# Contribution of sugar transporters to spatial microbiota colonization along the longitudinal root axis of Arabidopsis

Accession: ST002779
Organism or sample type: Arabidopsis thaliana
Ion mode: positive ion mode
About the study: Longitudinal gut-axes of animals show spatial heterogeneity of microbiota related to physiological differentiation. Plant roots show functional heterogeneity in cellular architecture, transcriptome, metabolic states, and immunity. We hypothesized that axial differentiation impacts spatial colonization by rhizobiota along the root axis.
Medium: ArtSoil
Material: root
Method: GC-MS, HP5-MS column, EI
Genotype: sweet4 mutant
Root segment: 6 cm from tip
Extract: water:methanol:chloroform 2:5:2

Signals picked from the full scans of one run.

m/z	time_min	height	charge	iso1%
113.0	6.88	2.8e3	-	-
65.1	6.88	2.4e3	-	-
168.1	6.88	1.4e3	-	-
124.1	6.88	1.2e4	1	16
68.1	6.88	5.5e3	-	-
114.1	6.88	3.2e3	-	-
109.0	6.88	2.6e3	-	-
146.1	6.89	2.9e3	-	-
265.0	6.92	3.8e3	-	-
248.9	6.92	2.5e3	1	27
265.9	6.92	1.4e3	-	-
325.1	6.92	9.5e3	1	33
207.0	6.92	6.4e3	1	21
193.0	6.92	2.5e3	1	20
191.0	6.92	2.3e3	-	-
129.0	6.93	3.1e3	-	-
228.0	6.93	5.9e3	1	18
65.0	6.94	2.6e3	-	-
124.1	6.95	1.1e4	1	16
122.1	6.95	9.1e3	-	-
141.1	6.95	7.8e3	-	-
94.0	6.95	7.8e3	-	-
80.1	6.95	7.6e3	-	-
123.1	6.95	7.5e3	-	-
111.1	6.95	5.8e3	-	-
112.0	6.95	5.0e3	-	-
93.0	6.95	4.5e3	-	-
140.1	6.95	3.6e3	-	-
101.0	6.95	3.6e3	-	-
121.1	6.95	3.1e3	-	-
67.0	6.95	1.1e4	-	-
81.1	6.95	1.1e4	-	-
138.1	6.95	9.9e3	-	-
95.1	6.95	8.3e3	-	-
108.0	6.95	5.1e3	-	-
168.0	6.95	1.4e3	-	-
115.0	6.98	3.0e3	-	-
253.0	6.98	1.5e3	-	-
251.1	6.98	1.1e4	-	-
113.0	6.98	8.6e3	-	-
182.0	6.99	2.7e3	-	-
114.0	6.99	4.0e3	-	-
100.0	6.99	3.1e3	-	-
144.0	6.99	1.6e3	-	-
68.0	6.99	8.5e3	-	-
109.0	6.99	5.2e3	-	-
143.0	6.99	4.9e3	-	-
99.0	6.99	2.8e3	-	-
102.0	6.99	2.6e3	-	-
252.0	6.99	2.5e3	-	-
161.0	6.99	2.1e3	-	-
167.0	6.99	1.6e3	-	-
210.0	7.00	8.5e3	-	-
171.0	7.00	7.9e3	1	13
212.1	7.00	6.1e3	1	24
156.0	7.00	4.0e3	1	18
220.1	7.00	3.8e3	-	-
120.0	7.00	2.9e3	-	-
195.0	7.00	2.7e3	-	-
196.0	7.00	1.7e3	-	-
197.0	7.00	1.5e3	1	22
206.1	7.00	1.5e3	-	-
206.0	7.00	1.3e3	-	-
190.0	7.01	2.5e3	-	-
219.0	7.01	1.4e3	-	-
145.0	7.02	3.5e3	-	-
173.0	7.02	3.2e3	1	18
204.0	7.02	1.6e3	-	-
125.0	7.04	5.9e3	-	-
169.0	7.04	3.9e3	-	-
162.0	7.04	1.4e3	-	-
225.0	7.04	4.1e3	-	-
95.0	7.04	2.4e3	-	-
221.0	7.04	2.4e3	-	-
205.0	7.04	2.3e3	-	-
92.0	7.07	1.8e3	-	-
125.0	7.07	1.5e3	-	-
150.0	7.08	7.6e3	-	-
151.0	7.08	2.5e3	-	-
122.0	7.08	2.4e3	-	-
65.0	7.08	1.4e3	-	-
158.0	7.13	1.2e4	-	-
176.0	7.13	1.1e4	-	-
99.1	7.13	9.3e3	-	-
113.0	7.13	7.7e3	-	-
114.0	7.13	6.8e3	-	-
151.0	7.13	6.1e3	-	-
143.0	7.13	5.1e3	-	-
129.0	7.13	4.3e3	-	-
137.0	7.13	1.7e3	-	-
85.1	7.13	9.7e3	-	-
189.1	7.13	6.5e3	-	-
127.9	7.13	2.1e3	-	-
173.0	7.14	1.6e3	-	-
177.0	7.15	4.8e3	-	-
248.9	7.15	2.2e3	1	27
323.0	7.15	2.0e3	-	-
339.0	7.16	2.2e3	-	-
250.9	7.16	2.1e3	1	26
109.0	7.16	1.9e3	-	-
170.0	7.16	1.5e3	-	-
81.0	7.16	9.0e3	1	9
111.0	7.16	7.3e3	-	-
154.0	7.16	2.2e3	-	-
113.1	7.17	8.8e3	-	-
84.0	7.17	3.5e3	-	-
98.0	7.17	3.3e3	-	-
112.0	7.18	3.0e3	-	-
160.0	7.21	2.4e3	-	-
145.0	7.21	1.3e3	-	-
101.0	7.21	9.1e3	-	-
129.0	7.21	5.2e3	-	-
116.0	7.21	4.3e3	-	-
173.0	7.21	3.4e3	-	-
111.0	7.22	3.6e3	-	-
82.0	7.22	1.3e3	-	-
137.0	7.26	1.5e3	-	-
188.1	7.27	3.5e3	1	23
170.0	7.27	2.5e3	-	-
129.0	7.27	2.0e3	-	-
146.1	7.28	4.9e3	-	-
171.0	7.28	1.5e3	-	-
165.0	7.28	2.0e3	-	-
355.1	7.28	7.0e3	-	-
267.0	7.28	6.8e3	1	27
356.0	7.28	3.0e3	-	-
357.0	7.28	2.0e3	1	28
152.0	7.29	4.9e3	-	-
167.0	7.29	2.0e3	1	18
85.1	7.32	5.0e3	-	-
71.1	7.33	6.9e3	-	-
99.0	7.33	1.8e3	-	-
191.0	7.34	2.5e3	-	-
116.0	7.35	2.0e3	-	-
115.0	7.37	4.1e3	-	-
201.0	7.37	2.4e3	-	-
160.0	7.37	1.3e3	-	-
117.0	7.39	9.7e3	-	-
145.0	7.39	1.4e3	-	-
95.0	7.39	1.4e3	-	-
132.0	7.39	4.7e3	-	-
129.0	7.39	2.6e3	-	-
128.1	7.41	5.7e3	-	-
355.0	7.42	4.5e3	1	35
267.0	7.42	3.3e3	1	29
179.0	7.44	2.9e3	-	-
159.0	7.44	2.1e3	-	-
216.1	7.44	7.7e3	1	23
114.0	7.44	4.0e3	-	-
82.1	7.44	1.5e3	-	-
188.1	7.44	6.7e3	1	20
231.0	7.44	1.5e3	1	26
116.0	7.45	1.5e3	-	-
102.0	7.46	2.2e3	-	-
146.0	7.46	4.2e3	-	-
129.0	7.46	3.0e3	-	-
136.0	7.46	2.3e3	-	-
242.0	7.46	1.9e3	1	21
106.0	7.47	9.1e3	-	-
195.1	7.47	6.2e3	1	21
178.0	7.47	4.2e3	-	-
82.6	7.47	3.7e3	-	-
80.0	7.47	2.8e3	-	-
104.0	7.47	2.6e3	-	-
89.0	7.51	4.6e3	-	-
172.0	7.52	1.6e3	-	-
250.9	7.52	3.7e3	1	27
189.0	7.52	3.3e3	-	-
192.9	7.52	2.5e3	-	-
353.0	7.52	1.7e3	-	-
249.0	7.52	8.9e3	1	29
146.1	7.52	5.3e3	-	-
191.0	7.52	4.7e3	-	-
205.0	7.52	2.3e3	-	-
285.0	7.52	2.0e3	-	-
170.1	7.52	2.0e3	-	-
176.9	7.52	1.3e3	-	-
187.1	7.52	4.6e3	-	-
188.0	7.52	2.4e3	-	-
355.0	7.54	2.1e3	1	38
82.0	7.55	2.3e3	-	-
97.1	7.55	4.7e3	-	-
68.0	7.55	3.6e3	-	-
109.0	7.55	3.1e3	-	-
124.1	7.55	1.8e3	-	-
95.0	7.55	1.7e3	-	-
99.1	7.56	2.6e3	-	-
98.0	7.56	4.5e3	-	-
119.0	7.56	2.1e3	-	-
137.0	7.56	1.8e3	-	-
133.0	7.56	1.0e4	-	-
163.0	7.56	9.9e3	1	17
211.0	7.56	6.6e3	1	22
135.0	7.56	6.0e3	-	-
256.0	7.56	5.5e3	1	23
195.0	7.56	3.9e3	1	19
120.9	7.56	1.3e3	-	-
166.0	7.59	2.3e3	-	-
168.0	7.59	1.4e3	-	-
151.0	7.60	3.0e3	-	-
266.9	7.64	1.6e3	1	25
355.1	7.64	1.6e3	-	-
241.0	7.64	2.5e3	-	-
187.1	7.64	2.3e3	-	-
185.0	7.64	2.5e3	-	-
156.9	7.67	1.3e3	-	-
86.0	7.67	1.2e4	-	-
88.0	7.67	3.3e3	-	-
80.8	7.67	2.5e3	-	-
204.0	7.67	1.9e3	-	-
173.0	7.67	1.5e3	-	-
146.1	7.68	1.1e4	-	-
191.1	7.68	9.8e3	1	19
119.0	7.68	9.5e3	1	14
104.0	7.68	7.6e3	-	-
100.0	7.68	6.3e3	-	-
99.0	7.68	5.7e3	-	-
117.0	7.68	5.1e3	-	-
101.0	7.68	5.1e3	-	-
116.0	7.68	4.6e3	-	-
218.1	7.68	4.6e3	1	22
105.0	7.68	4.2e3	-	-
171.0	7.68	4.1e3	-	-
162.0	7.68	3.2e3	-	-
189.0	7.68	2.1e3	-	-
172.0	7.68	1.7e3	-	-
188.0	7.68	1.7e3	-	-
61.0	7.68	3.3e3	-	-
190.0	7.68	1.7e3	-	-
225.0	7.69	3.8e3	1	20
227.0	7.69	3.1e3	1	18
253.0	7.69	8.9e3	1	21
237.0	7.69	2.7e3	1	17
188.0	7.72	3.2e3	1	19
216.0	7.72	3.1e3	1	21
172.0	7.72	1.5e3	-	-
111.0	7.73	1.4e3	-	-
84.1	7.73	1.2e4	-	-
98.1	7.73	1.2e4	-	-
99.1	7.73	1.2e4	-	-
113.1	7.73	9.4e3	1	15
112.1	7.73	8.5e3	-	-
83.1	7.73	5.8e3	-	-
141.1	7.73	4.3e3	-	-
128.0	7.73	2.7e3	-	-
66.9	7.73	2.5e3	-	-
68.0	7.73	1.9e3	-	-
82.1	7.73	1.9e3	-	-
97.0	7.74	4.2e3	-	-
140.1	7.74	3.8e3	-	-
139.0	7.75	6.2e3	-	-
89.0	7.77	3.2e3	-	-
145.0	7.79	1.5e3	-	-
112.1	7.81	9.9e3	-	-
228.0	7.81	1.3e3	-	-
181.0	7.81	6.8e3	1	11
82.0	7.81	2.3e3	-	-
151.9	7.81	1.5e3	1	19
169.0	7.82	2.6e3	-	-
85.1	7.86	5.4e3	-	-
89.0	7.87	2.2e3	-	-
146.0	7.87	2.4e3	-	-
71.1	7.89	9.2e3	-	-
98.1	7.89	2.7e3	-	-
113.1	7.89	2.2e3	-	-
112.1	7.89	2.3e3	-	-
102.0	7.90	1.3e3	-	-
214.1	7.90	1.5e3	-	-
109.0	7.92	2.1e3	-	-
285.1	7.92	1.0e4	1	21
118.0	7.92	6.0e3	-	-
91.0	7.92	5.8e3	-	-
116.0	7.92	4.7e3	-	-
108.0	7.92	4.5e3	-	-
143.0	7.92	4.2e3	-	-
63.0	7.92	3.9e3	-	-
86.0	7.92	3.4e3	-	-
88.0	7.92	3.1e3	-	-
198.0	7.92	2.5e3	-	-
195.0	7.92	2.3e3	1	17
200.0	7.92	1.9e3	1	15
121.0	7.92	1.4e3	-	-
103.9	7.92	1.3e3	-	-
91.9	7.92	1.3e3	-	-
232.0	7.93	2.0e3	-	-
120.0	7.93	1.7e3	-	-
132.0	7.93	6.9e3	-	-
95.0	7.93	2.1e3	-	-
215.1	7.93	1.0e4	1	17
83.1	7.93	4.1e3	-	-
145.0	7.93	2.3e3	-	-
125.0	7.93	1.3e3	-	-
173.0	7.94	1.7e3	-	-
190.9	7.96	1.8e3	-	-
117.0	7.96	1.2e4	-	-
369.1	7.96	9.5e3	1	40
265.0	7.96	3.1e3	-	-
248.9	7.96	2.3e3	1	29
156.0	7.98	6.9e3	1	15
99.0	7.98	2.1e3	-	-
71.1	7.99	7.9e3	-	-
85.1	7.99	6.0e3	-	-
70.0	7.99	4.8e3	-	-
141.1	7.99	2.3e3	-	-
140.1	7.99	1.3e3	-	-
246.1	7.99	2.4e3	1	26
101.0	7.99	2.1e3	-	-
114.0	7.99	1.6e3	-	-
219.1	7.99	8.3e3	-	-
100.0	7.99	6.9e3	-	-
220.1	7.99	3.4e3	-	-
128.0	7.99	2.7e3	-	-
129.0	7.99	2.0e3	-	-
142.0	7.99	1.4e3	-	-
193.1	8.03	9.5e3	1	19
138.9	8.03	1.9e3	-	-
133.0	8.05	7.8e3	-	-
105.0	8.05	3.9e3	-	-
98.0	8.08	1.9e3	-	-
227.1	8.09	4.2e3	1	22
217.0	8.09	1.7e3	-	-
146.0	8.10	2.3e3	-	-
210.9	8.10	1.9e3	-	-
82.0	8.14	1.4e3	-	-
180.0	8.15	4.5e3	-	-
379.1	8.15	2.8e3	1	20
322.0	8.15	2.0e3	1	28
192.9	8.16	1.9e3	1	22
265.0	8.16	1.1e4	1	28
249.0	8.16	8.4e3	1	24
267.0	8.16	3.6e3	1	24
353.0	8.16	1.4e3	1	29
150.0	8.16	2.7e3	-	-
205.0	8.16	2.1e3	-	-
285.0	8.16	1.6e3	1	25
133.0	8.17	8.4e3	-	-
117.0	8.17	5.2e3	-	-
132.0	8.17	6.7e3	-	-
64.0	8.17	3.8e3	-	-
100.0	8.17	8.9e3	-	-
87.0	8.17	8.6e3	-	-
186.1	8.17	6.7e3	1	20
204.1	8.17	4.3e3	-	-
114.0	8.17	3.3e3	-	-
157.0	8.17	3.2e3	-	-
101.0	8.17	3.0e3	-	-
155.0	8.17	2.8e3	-	-
87.9	8.17	2.3e3	-	-
141.0	8.17	2.0e3	-	-
116.0	8.17	1.9e3	-	-
102.0	8.18	1.6e3	-	-
174.1	8.19	8.8e3	-	-
86.0	8.19	2.4e3	-	-
96.0	8.21	2.5e3	-	-
209.0	8.21	2.1e3	1	21
221.0	8.22	2.1e3	1	20
141.0	8.24	1.4e3	-	-
144.0	8.25	1.7e3	-	-
248.0	8.26	2.2e3	1	23
88.0	8.27	4.8e3	-	-
95.1	8.27	2.7e3	-	-
103.0	8.28	1.2e4	1	16
106.0	8.28	1.2e4	-	-
101.0	8.28	8.5e3	-	-
191.0	8.28	5.2e3	1	18
145.0	8.28	3.2e3	-	-
61.0	8.28	2.4e3	-	-
102.0	8.28	1.8e3	-	-
152.0	8.28	1.3e3	-	-
100.0	8.28	6.3e3	-	-
115.0	8.28	4.6e3	-	-
89.0	8.28	4.2e3	-	-
205.1	8.28	2.6e3	1	24
235.0	8.28	1.3e3	-	-
85.1	8.29	5.7e3	-	-
89.7	8.32	2.8e3	-	-
228.0	8.32	2.4e3	-	-
98.0	8.32	1.9e3	-	-
194.0	8.32	7.1e3	-	-
193.0	8.32	2.6e3	-	-
195.0	8.32	1.9e3	-	-
226.9	8.33	2.1e3	-	-
210.9	8.33	1.7e3	1	23
336.0	8.33	6.8e3	1	19
241.0	8.33	3.3e3	-	-
225.0	8.33	1.3e3	-	-
242.0	8.33	2.8e3	-	-
113.0	8.36	2.5e3	-	-
117.0	8.36	5.5e3	-	-
144.1	8.36	2.0e3	-	-
217.0	8.37	2.8e3	1	24
114.0	8.40	1.4e3	-	-
209.0	8.42	1.9e3	1	21
91.1	8.42	1.1e4	1	14
65.1	8.42	8.0e3	-	-
105.0	8.42	5.7e3	-	-
128.0	8.42	4.5e3	-	-
64.0	8.42	4.2e3	-	-
159.1	8.42	3.5e3	-	-
80.0	8.42	7.5e3	-	-
